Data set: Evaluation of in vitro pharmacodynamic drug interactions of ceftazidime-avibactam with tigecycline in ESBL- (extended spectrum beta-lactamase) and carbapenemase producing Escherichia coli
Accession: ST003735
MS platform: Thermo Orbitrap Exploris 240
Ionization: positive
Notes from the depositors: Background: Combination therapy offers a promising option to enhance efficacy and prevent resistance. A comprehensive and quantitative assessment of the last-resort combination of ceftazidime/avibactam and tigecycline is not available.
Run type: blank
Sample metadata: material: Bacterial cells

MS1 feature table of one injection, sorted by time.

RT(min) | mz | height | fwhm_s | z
0.77 | 442.3373 | 2.3e5 | 5 | -
0.77 | 685.4347 | 2.2e5 | 11 | 1
0.77 | 357.0665 | 2.1e5 | 9 | -
0.77 | 508.4568 | 2.0e5 | 11 | 1
0.77 | 387.1927 | 2.0e5 | 6 | -
0.77 | 503.1070 | 2.0e5 | 10 | 1
0.77 | 596.5091 | 2.0e5 | 8 | 1
0.77 | 244.1906 | 1.9e5 | 11 | -
0.77 | 73.7175 | 1.9e5 | 9 | -
0.77 | 686.1819 | 1.8e5 | 7 | 1
0.77 | 612.1660 | 1.5e5 | 9 | -
0.77 | 640.5349 | 1.5e5 | 9 | 1
0.77 | 623.3850 | 1.4e5 | 9 | -
0.77 | 586.4379 | 1.3e5 | 7 | -
0.77 | 277.2008 | 1.2e5 | 6 | -
0.77 | 716.2283 | 1.2e5 | 10 | -
0.77 | 804.2898 | 1.2e5 | 5 | -
0.77 | 306.2636 | 1.2e5 | 6 | -
0.77 | 572.4358 | 1.1e5 | 6 | -
0.77 | 761.2193 | 1.1e5 | 10 | -
0.77 | 667.1756 | 1.0e5 | 10 | -
0.77 | 728.5868 | 1.0e5 | 9 | -
0.77 | 607.3903 | 9.9e4 | 8 | -
0.77 | 352.3207 | 9.0e4 | 6 | -
0.77 | 805.3217 | 9.0e4 | 7 | -
0.77 | 75.6093 | 8.4e4 | 8 | -
0.77 | 368.2641 | 8.3e4 | 5 | -
0.77 | 602.3601 | 7.0e4 | 5 | -
0.77 | 450.2693 | 6.7e4 | 4 | -
0.77 | 669.1724 | 6.3e4 | 4 | -
0.77 | 762.1789 | 6.2e4 | 7 | -
0.78 | 298.3465 | 4.2e5 | 5 | -
0.78 | 452.5186 | 4.1e5 | 6 | 1
0.78 | 384.2954 | 2.9e5 | 5 | -
0.78 | 721.5058 | 1.9e5 | 10 | -
0.78 | 367.2689 | 1.9e5 | 5 | -
0.78 | 464.4306 | 1.7e5 | 10 | -
0.78 | 761.1999 | 1.4e5 | 7 | 1
0.78 | 478.3213 | 1.3e5 | 4 | -
0.78 | 313.3210 | 1.3e5 | 7 | -
